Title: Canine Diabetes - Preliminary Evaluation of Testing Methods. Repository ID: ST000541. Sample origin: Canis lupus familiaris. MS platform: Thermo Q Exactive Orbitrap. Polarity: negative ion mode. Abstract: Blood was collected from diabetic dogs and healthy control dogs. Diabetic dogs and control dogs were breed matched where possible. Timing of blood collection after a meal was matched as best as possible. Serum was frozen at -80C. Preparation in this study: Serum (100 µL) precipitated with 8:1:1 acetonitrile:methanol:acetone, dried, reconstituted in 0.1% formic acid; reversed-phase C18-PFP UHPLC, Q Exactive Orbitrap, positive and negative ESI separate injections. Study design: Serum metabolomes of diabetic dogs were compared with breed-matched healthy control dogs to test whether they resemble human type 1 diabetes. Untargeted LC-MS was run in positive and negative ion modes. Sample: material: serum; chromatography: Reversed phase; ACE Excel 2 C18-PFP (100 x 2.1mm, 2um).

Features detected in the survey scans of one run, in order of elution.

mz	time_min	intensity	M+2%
127.0402	7.70	1.0e5	-
138.0561	7.71	4.1e5	-
182.0460	7.71	2.1e5	-
184.0616	7.71	1.9e5	-
152.9786	7.71	1.9e5	-
249.0880	7.73	2.7e5	-
231.9921	7.73	1.4e5	-
293.1142	7.75	4.8e5	-
279.9896	7.75	2.6e5	4
362.0915	7.75	7.4e4	-
315.0962	7.75	7.3e4	-
198.9363	7.76	9.2e4	-
96.9693	7.77	5.2e5	-
318.0651	7.78	1.4e5	-
127.0402	7.78	9.3e4	-
350.1277	7.78	7.9e4	-
92.0250	7.79	1.1e5	-
146.9611	7.79	2.2e5	-
200.9861	7.79	1.2e5	-
199.0588	7.80	1.8e5	-
270.0077	7.80	8.5e4	-
231.0333	7.80	1.0e5	-
270.9893	7.80	8.5e4	-
371.0982	7.81	3.0e5	4
173.0931	7.81	1.9e5	-
130.0874	7.82	2.2e5	-
137.0244	7.82	8.1e4	-
202.0721	7.82	2.0e5	-
327.0155	7.82	2.0e5	-
211.0612	7.83	2.5e5	-
203.0923	7.83	7.1e4	-
181.0496	7.84	9.4e4	-
217.0717	7.85	1.0e5	-
241.1193	7.85	8.1e4	-
401.1086	7.86	1.1e5	-
282.9893	7.87	2.4e5	-
234.9739	7.87	2.3e5	11
226.0698	7.87	7.5e4	-
183.0662	7.88	1.6e5	-
129.0558	7.91	3.0e5	-
195.0275	7.91	1.4e5	-
241.0329	7.91	1.0e5	-
170.9444	7.91	7.2e4	-
242.0226	7.91	2.8e5	30
167.0385	7.91	2.4e5	-
341.0876	7.91	2.1e5	-
264.0045	7.91	1.4e5	28
289.9981	7.91	1.4e5	-
162.0560	7.91	1.3e5	-
296.0408	7.91	1.2e5	-
336.0038	7.91	1.0e5	-
256.9979	7.91	7.6e4	-
342.0210	7.91	7.2e4	-
119.9470	7.92	9.7e4	-
243.1712	7.92	9.3e4	-
178.0509	7.93	4.1e5	-
260.0234	7.94	3.0e5	-
344.9597	7.94	1.6e5	-
350.9768	7.94	1.0e5	-
127.0765	7.94	8.4e4	-
263.1035	7.94	2.6e5	-
245.0124	7.95	1.8e5	-
230.9967	7.97	4.2e5	4
186.0562	7.97	8.3e4	-
333.0285	7.97	2.7e5	9
303.0813	7.97	9.6e4	-
222.0263	7.97	4.9e5	9
157.0507	7.97	7.3e4	-
261.0878	7.98	5.6e5	-
261.0287	7.98	3.3e5	-
267.0461	7.98	1.5e5	-
329.0166	7.98	8.8e4	-
162.8392	7.98	4.4e5	-
189.0300	7.98	3.1e5	33
153.0557	7.98	2.3e5	-
377.1463	7.98	1.3e5	-
285.1321	7.98	1.1e5	-
421.1363	7.98	9.9e4	-
216.0488	7.98	9.7e4	-
376.1384	7.98	7.4e4	-
227.1289	8.00	4.4e5	-
303.0180	8.00	1.3e5	9
302.0704	8.00	9.9e4	-
218.9968	8.01	4.0e5	3
187.0070	8.01	1.3e5	-
181.0506	8.02	2.7e5	-
273.0915	8.02	2.1e5	-
164.8361	8.02	1.4e5	-
358.9755	8.02	1.4e5	-
364.9923	8.02	8.0e4	-
266.8968	8.03	4.9e5	103
164.0718	8.03	8.9e4	-
160.8421	8.03	4.6e5	-
226.0875	8.03	7.5e4	-
92.0250	8.04	1.2e5	-
240.0854	8.04	2.1e5	-
308.0771	8.04	1.2e5	-
130.0874	8.04	7.5e4	-
317.0336	8.05	3.0e5	3
166.0226	8.05	1.0e5	-
241.1193	8.05	1.0e5	-
258.9915	8.05	7.4e4	-
304.0860	8.06	7.4e4	-
160.0405	8.07	8.2e4	-
167.0384	8.09	4.2e5	4
226.0697	8.09	2.4e5	-
164.1023	8.09	1.1e5	-
216.0407	8.10	7.7e4	-
431.1723	8.10	1.8e5	-
251.0592	8.10	1.7e5	36
351.0572	8.10	1.7e5	-
286.0888	8.10	1.4e5	-
261.0879	8.10	1.3e5	-
345.0403	8.10	2.0e5	21
333.0284	8.10	1.2e5	-
171.0664	8.10	1.2e5	-
127.0765	8.10	1.1e5	-
180.0666	8.10	8.5e4	-
361.0128	8.10	7.6e4	-
413.0279	8.10	7.1e4	-
291.0180	8.11	1.9e5	-
92.0250	8.11	1.2e5	-
263.0230	8.11	9.5e4	-
92.9276	8.11	7.3e4	-
153.0194	8.13	2.0e5	-
440.2514	8.13	1.2e5	-
129.9758	8.13	9.6e4	-
242.9967	8.14	3.8e5	5
135.0452	8.14	1.8e5	-
306.1016	8.16	3.6e5	4
269.0642	8.16	1.7e5	-
101.0242	8.16	1.5e5	-
92.0250	8.16	1.2e5	-
233.0066	8.16	9.2e4	-
163.0437	8.17	1.7e5	-
427.2336	8.17	8.3e4	-
196.0615	8.17	1.2e5	-
745.8424	8.18	1.3e5	-
277.0021	8.18	1.2e5	-
185.0278	8.19	1.4e5	-
248.9603	8.19	1.5e5	-
79.9562	8.20	1.3e5	-
296.9072	8.21	3.0e5	94
258.9916	8.21	2.5e5	-
230.0560	8.22	1.5e5	-
457.2078	8.22	8.8e4	-
130.0874	8.22	5.0e5	-
302.0555	8.22	2.4e5	-
308.0726	8.22	1.0e5	-
159.0667	8.22	8.6e4	-
407.0892	8.23	2.3e5	-
208.0749	8.23	1.6e5	-
345.2033	8.23	1.0e5	-
80.9644	8.23	7.4e4	-
297.9705	8.23	1.2e5	-
79.9537	8.23	9.4e4	-
299.9668	8.23	7.6e4	-
291.9588	8.23	2.3e5	14
132.0448	8.23	2.1e5	-
232.1166	8.23	2.1e5	-
271.9578	8.23	1.6e5	-
210.9944	8.23	1.5e5	-
172.8304	8.23	1.2e5	-
425.0118	8.24	3.6e5	11
470.0697	8.24	2.3e5	14
323.9796	8.24	1.2e5	-
145.0868	8.24	9.4e4	-
231.0330	8.24	4.6e5	-
212.3260	8.24	1.1e5	-
172.8678	8.24	1.0e5	-
163.8394	8.24	8.2e4	-
158.8467	8.24	2.3e5	-
211.0617	8.24	2.1e5	-
170.8334	8.24	1.7e5	-
261.1243	8.24	1.5e5	-
357.9327	8.24	1.2e5	-
82.9715	8.24	9.3e4	-
508.9649	8.24	7.4e4	-
269.9609	8.25	4.5e5	-
170.8711	8.25	1.7e5	-
168.8361	8.25	1.2e5	-
275.0026	8.25	7.3e4	-
230.9559	8.25	7.3e4	-
347.9769	8.25	3.4e5	-
306.1013	8.25	2.0e5	-
409.9474	8.25	1.5e5	-
296.9797	8.25	1.4e5	-
331.9312	8.25	8.2e4	-
158.0823	8.26	4.0e5	-
126.8810	8.26	8.5e4	-
74.0239	8.26	8.4e4	-
301.0390	8.26	7.2e4	-
92.0250	8.26	1.2e5	-
427.0580	8.26	9.6e4	-
157.0872	8.26	7.3e4	-
260.0539	8.27	5.1e5	-
228.0431	8.27	1.1e5	28
250.0254	8.27	8.2e4	-
322.0242	8.27	1.3e5	-
371.1346	8.27	9.0e4	-
230.9968	8.28	4.6e5	-
250.0721	8.29	2.9e5	-
230.1030	8.29	7.8e4	-
305.0335	8.29	7.7e4	-
92.0250	8.30	1.1e5	-
263.0230	8.31	3.3e5	4
199.0975	8.31	7.9e4	-
332.1252	8.31	7.3e4	-
190.0510	8.32	2.7e5	-
288.0989	8.32	1.8e5	-
247.1186	8.33	2.3e5	-
242.0129	8.33	1.8e5	5
325.0897	8.33	1.4e5	9
202.1085	8.33	1.1e5	-
164.9273	8.35	5.7e5	-
213.9639	8.35	1.5e5	9
309.1014	8.35	8.0e4	-
225.1132	8.36	2.4e5	-
92.0250	8.37	1.3e5	-
308.1173	8.37	8.6e4	-
543.2810	8.38	1.5e5	-
129.9758	8.38	9.9e4	-
119.9471	8.39	9.5e4	-
203.0827	8.41	2.7e5	-
176.0717	8.41	1.3e5	-
287.0231	8.41	8.2e4	-
202.1085	8.42	1.8e5	-
209.0456	8.42	8.0e4	-
170.9444	8.42	7.7e4	-
207.0775	8.43	1.0e5	-
302.1146	8.43	1.6e5	-
258.0382	8.44	3.6e5	-
146.0612	8.44	1.9e5	-
320.0087	8.44	8.7e4	-
75.0267	8.45	2.5e5	-
334.0279	8.45	2.0e5	-
262.0285	8.45	1.8e5	-
84.0449	8.45	1.3e5	-
340.0447	8.45	1.2e5	-
314.8830	8.45	4.6e5	5
220.0648	8.45	9.4e4	-
230.0128	8.46	5.0e5	-
98.0245	8.47	9.4e4	-
268.0649	8.48	4.9e5	4
92.0250	8.48	1.3e5	-
537.1976	8.48	2.1e5	8
233.0432	8.49	2.5e5	-
203.0830	8.49	9.8e4	-
259.0278	8.49	9.7e4	-
172.0981	8.49	8.0e4	-
71.0129	8.49	8.0e4	-
170.8334	8.50	9.4e4	-
312.0236	8.50	8.1e4	-
316.0349	8.50	5.8e5	-
322.0518	8.50	4.1e5	-
290.0412	8.50	4.0e5	33
362.0407	8.50	1.7e5	-
509.1363	8.50	1.0e5	-
241.9616	8.50	8.0e4	-
114.0195	8.51	5.4e5	-
384.0227	8.51	2.1e5	-
257.9342	8.51	1.5e5	-
71.0131	8.51	1.4e5	-
344.0596	8.51	7.1e4	-
232.4515	8.51	8.3e4	-
164.8361	8.52	4.7e5	-
157.0870	8.52	2.4e5	-
158.8468	8.52	1.0e5	-
170.8709	8.52	1.9e5	-
172.8679	8.52	1.3e5	-
243.0330	8.52	9.3e4	-
126.8811	8.52	9.2e4	-
361.2233	8.53	1.3e5	-
279.9896	8.54	9.2e4	-
107.0501	8.55	2.5e5	-
92.0250	8.55	1.3e5	-
219.0274	8.55	9.5e4	-
318.1013	8.55	8.0e4	-
93.0075	8.55	9.4e4	-
195.0638	8.56	4.9e5	-
257.0343	8.56	1.3e5	-
263.0511	8.56	8.0e4	-
175.0974	8.56	1.8e5	-
126.9048	8.58	8.5e4	-
181.0142	8.59	1.1e5	-
186.1135	8.59	7.3e4	-
232.0284	8.59	4.1e5	5
336.0727	8.60	1.1e5	-
190.0510	8.60	1.0e5	-
317.0754	8.60	9.7e4	-
375.1116	8.60	3.7e5	5
164.9570	8.61	1.4e5	-
309.1015	8.61	3.3e5	4
180.9732	8.61	4.4e5	-
136.0404	8.62	7.7e4	-
204.0278	8.62	7.2e4	-
277.0328	8.62	8.6e4	-
361.2232	8.63	2.2e5	-
344.0809	8.65	9.6e4	-
248.0961	8.66	2.3e5	-
260.0539	8.66	1.2e5	-
232.9146	8.66	9.8e4	-
198.0867	8.66	8.6e4	-
346.0964	8.69	1.6e5	-
226.0179	8.69	4.1e5	5
92.0250	8.70	1.4e5	-
194.0821	8.70	1.3e5	-
199.0975	8.70	1.2e5	-
361.2231	8.71	5.0e5	3
530.2789	8.71	1.4e5	8
190.0510	8.71	1.1e5	-
172.0405	8.72	7.1e4	-
217.1080	8.72	3.1e5	-
428.0920	8.72	2.3e5	7
233.0430	8.73	5.9e5	-
248.0960	8.73	2.4e5	5
157.0870	8.73	2.1e5	-
147.0452	8.73	1.4e5	-
295.0134	8.73	1.4e5	-
223.0142	8.73	1.3e5	37
261.1341	8.73	7.8e4	-
387.2023	8.74	9.1e4	-
79.9564	8.74	1.3e5	-
239.0538	8.74	8.0e4	-
330.9805	8.75	2.2e5	-
96.9592	8.75	2.3e5	-
258.9811	8.75	1.9e5	34
186.1134	8.75	9.0e4	-
336.9974	8.76	1.5e5	-
330.1015	8.76	8.0e4	-
182.9885	8.76	2.8e5	-
228.9938	8.76	7.4e4	-
286.0003	8.76	9.9e4	-
347.1345	8.76	7.3e4	-
530.2790	8.77	6.1e5	8
274.0696	8.77	2.0e5	-
346.0963	8.77	9.5e4	-
251.0593	8.81	8.2e4	-
441.1224	8.81	1.6e5	8
347.1347	8.81	8.5e4	-
256.9761	8.83	3.3e5	3
102.9566	8.83	5.0e5	-
92.0250	8.84	1.5e5	-
225.0768	8.85	7.9e4	-
200.1292	8.85	3.0e5	-
248.9603	8.85	1.7e5	-
197.9632	8.85	1.0e5	-
170.9443	8.85	8.8e4	-
207.0120	8.86	1.8e5	6
119.9470	8.86	1.2e5	-
261.0072	8.86	9.3e4	-
299.0648	8.86	3.0e5	-
201.0768	8.86	7.2e4	-
325.0240	8.87	1.0e5	-
201.1133	8.87	8.9e4	-
135.0453	8.87	2.4e5	-
261.1342	8.88	4.1e5	-
280.9930	8.88	1.4e5	97
236.0928	8.89	4.4e5	-
175.0975	8.89	2.5e5	-
162.0197	8.90	1.1e5	-
337.0388	8.91	1.6e5	4
361.2232	8.92	2.2e5	-
289.1657	8.92	1.7e5	-
165.0193	8.92	1.2e5	-
514.2842	8.93	2.4e5	8
159.0663	8.93	5.3e5	-
115.0764	8.93	5.2e5	-
163.0401	8.93	3.1e5	-
291.0908	8.95	4.9e5	4
360.2391	8.95	7.7e4	-
245.1393	8.96	9.7e4	-
171.1028	8.97	1.1e5	-
242.9433	8.98	5.6e5	-
304.9139	8.98	1.5e5	-
530.2793	8.98	1.0e5	11
146.9661	8.98	8.3e4	-
543.2810	8.98	7.2e4	-
231.1237	8.99	1.3e5	-
166.9243	9.01	1.8e5	-
203.1289	9.04	1.6e5	-
98.0245	9.05	7.8e4	-
244.0589	9.05	2.8e5	-
157.0870	9.06	7.8e4	-
199.0975	9.07	1.2e5	-
224.0928	9.07	9.3e4	-
92.0250	9.07	1.6e5	-
413.2542	9.07	7.1e4	-
385.1503	9.08	1.8e5	-
453.1766	9.08	1.7e5	-
158.9786	9.09	1.9e5	-
145.0870	9.09	1.7e5	-
443.1924	9.09	7.6e4	-
196.9914	9.11	1.4e5	-
234.0963	9.14	1.5e5	-
299.0648	9.14	1.0e5	-
181.0540	9.16	2.9e5	6
334.1331	9.16	1.5e5	7
187.0611	9.16	1.4e5	-
219.1138	9.16	1.5e5	-
